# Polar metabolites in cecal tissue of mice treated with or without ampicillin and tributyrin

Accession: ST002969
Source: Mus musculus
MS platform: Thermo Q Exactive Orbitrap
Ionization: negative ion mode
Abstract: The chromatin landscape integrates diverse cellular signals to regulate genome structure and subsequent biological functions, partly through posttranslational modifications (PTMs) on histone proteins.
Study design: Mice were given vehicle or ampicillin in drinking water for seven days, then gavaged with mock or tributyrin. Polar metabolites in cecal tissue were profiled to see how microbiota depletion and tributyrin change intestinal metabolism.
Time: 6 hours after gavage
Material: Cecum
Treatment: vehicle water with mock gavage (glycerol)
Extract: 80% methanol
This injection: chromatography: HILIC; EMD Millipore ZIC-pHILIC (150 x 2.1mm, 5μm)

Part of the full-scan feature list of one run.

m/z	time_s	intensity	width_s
275.130	361	6.4e4	26
208.986	361	4.8e4	32
169.051	361	4.5e4	9
236.005	361	3.7e4	28
99.045	361	3.0e4	6
91.055	363	2.9e5	24
93.009	363	6.4e4	6
131.021	363	4.8e4	17
220.048	363	4.1e4	15
116.929	365	2.5e5	154
142.026	365	2.3e5	11
229.039	365	9.4e4	21
129.006	365	4.1e4	17
61.024	365	2.9e4	21
485.291	365	3.8e4	17
135.045	367	1.3e5	21
61.008	367	1.2e5	11
60.978	367	9.6e4	13
126.002	367	5.3e4	19
117.929	367	3.4e4	41
168.999	367	2.8e4	13
117.997	367	2.7e4	15
158.082	368	4.6e4	32
215.050	368	3.0e4	43
192.067	370	6.0e4	21
115.004	370	3.1e4	41
136.052	372	1.4e5	15
227.067	372	1.0e5	19
273.072	372	5.3e4	15
635.355	373	4.7e4	17
131.036	374	1.8e5	26
61.008	374	1.2e5	9
107.038	374	5.3e4	24
119.976	374	5.2e4	19
146.036	374	4.8e4	28
119.061	374	3.8e4	9
148.906	374	3.6e4	22
212.094	374	3.1e4	9
225.089	374	2.8e4	19
465.322	374	1.1e5	45
200.094	376	3.8e4	17
89.044	376	3.3e4	24
178.054	376	3.0e4	39
105.960	376	2.9e4	82
551.268	376	1.3e5	28
443.257	376	8.5e4	26
445.236	376	5.1e4	49
645.413	376	4.9e4	39
85.066	378	3.4e4	26
456.294	378	6.3e4	53
445.254	378	3.2e4	24
111.009	380	2.2e5	81
61.009	380	1.2e5	6
59.971	380	8.1e4	26
507.206	380	3.9e4	21
470.275	380	3.1e4	28
589.231	380	2.9e4	38
531.282	380	2.8e4	32
73.017	382	1.7e5	7
129.056	382	1.2e5	78
146.908	382	8.4e4	32
233.012	382	6.6e4	22
160.063	382	3.1e4	11
135.020	382	3.0e4	17
618.368	382	2.2e5	40
837.550	382	1.6e5	36
567.300	382	1.5e5	26
475.268	382	8.9e4	49
853.524	382	6.2e4	30
491.242	382	5.8e4	49
554.327	382	3.5e4	26
61.008	383	1.4e5	8
190.054	383	1.0e5	23
194.013	383	5.2e4	26
530.279	384	8.0e4	32
572.338	384	2.8e4	30
552.311	386	3.6e4	25
82.030	387	3.0e5	78
136.052	387	2.0e5	39
93.009	387	8.9e4	13
152.046	387	5.1e4	6
119.025	387	4.6e4	30
174.078	387	4.0e4	24
135.031	387	3.9e4	11
216.089	387	3.8e4	9
151.051	387	3.7e4	13
190.073	387	3.7e4	19
135.056	387	3.4e4	21
115.015	387	3.2e4	11
158.047	387	3.2e4	11
178.062	387	3.0e4	13
61.024	387	2.9e4	21
141.067	387	2.8e4	9
570.323	388	2.8e4	32
111.009	389	2.2e5	29
60.977	389	1.4e5	29
329.233	389	4.7e4	29
60.931	391	4.2e4	19
213.041	391	4.1e4	19
122.000	391	2.8e4	49
473.145	391	1.2e5	17
589.303	391	9.4e4	28
472.245	391	4.5e4	38
546.285	391	3.9e4	13
337.038	393	6.2e4	15
247.119	393	4.2e4	29
671.370	393	2.9e4	29
73.017	395	1.8e5	13
99.009	395	1.8e5	77
61.008	395	1.3e5	11
99.045	395	2.7e4	35
471.242	395	1.6e5	40
638.428	395	5.3e4	21
116.935	397	1.5e5	71
164.047	397	5.6e4	55
117.020	397	3.3e4	6
485.221	397	3.6e4	31
553.303	397	3.6e4	19
544.308	397	2.9e4	44
93.009	399	7.3e4	12
526.296	399	4.1e4	29
285.171	401	1.1e5	25
227.202	401	3.1e4	45
131.071	401	3.0e4	75
170.021	403	2.6e5	86
126.031	403	9.8e4	84
60.962	403	3.2e4	12
73.017	404	1.9e5	29
61.008	404	1.4e5	12
178.051	404	1.3e5	18
119.017	404	8.4e4	25
124.040	404	3.8e4	211
156.067	406	3.9e4	67
381.228	408	2.8e4	19
131.036	410	2.2e5	12
118.041	410	2.1e5	23
157.052	410	1.8e5	12
108.020	410	1.6e5	17
150.067	410	1.5e5	46
105.046	410	1.4e5	33
93.010	410	1.2e5	16
61.007	410	1.1e5	8
146.072	410	9.3e4	23
107.038	410	7.9e4	14
94.005	410	7.1e4	23
198.078	410	6.9e4	23
67.030	410	6.2e4	44
119.061	410	5.4e4	12
200.094	410	5.3e4	10
84.020	410	5.1e4	21
135.068	410	5.0e4	29
152.046	410	4.8e4	10
127.040	410	4.6e4	33
162.078	410	4.6e4	10
174.078	410	4.5e4	10
135.031	410	4.3e4	21
139.051	410	4.2e4	48
158.047	410	4.1e4	21
183.067	410	4.0e4	16
85.004	410	3.7e4	33
117.021	410	3.7e4	10
133.060	410	3.6e4	10
212.094	410	3.5e4	12
100.999	410	3.5e4	12
133.041	410	3.4e4	14
109.004	410	3.4e4	17
158.072	410	3.2e4	6
137.047	410	3.0e4	8
629.360	411	8.0e4	19
553.284	411	3.1e4	43
60.978	412	7.7e4	8
108.040	412	5.4e4	19
104.026	412	4.9e4	31
120.020	412	4.1e4	21
79.030	412	3.6e4	21
79.957	412	3.4e4	33
164.083	412	3.2e4	16
279.127	412	3.2e4	10
225.089	412	3.0e4	10
186.113	414	2.8e5	44
66.010	414	1.7e5	17
69.009	414	1.0e5	16
59.985	414	7.9e4	52
95.986	414	5.4e4	110
170.082	414	4.3e4	37
168.050	414	2.8e4	56
501.323	415	2.8e4	102
125.900	416	3.4e4	19
119.035	418	3.8e4	23
60.977	420	1.5e5	16
151.007	420	4.8e4	21
60.962	420	3.4e4	41
113.061	420	3.0e4	29
117.929	420	2.9e4	65
83.036	422	4.2e4	15
176.039	422	3.4e4	19
673.386	422	4.3e4	21
178.054	424	4.4e4	31
499.307	424	7.6e4	65
111.009	426	2.1e5	12
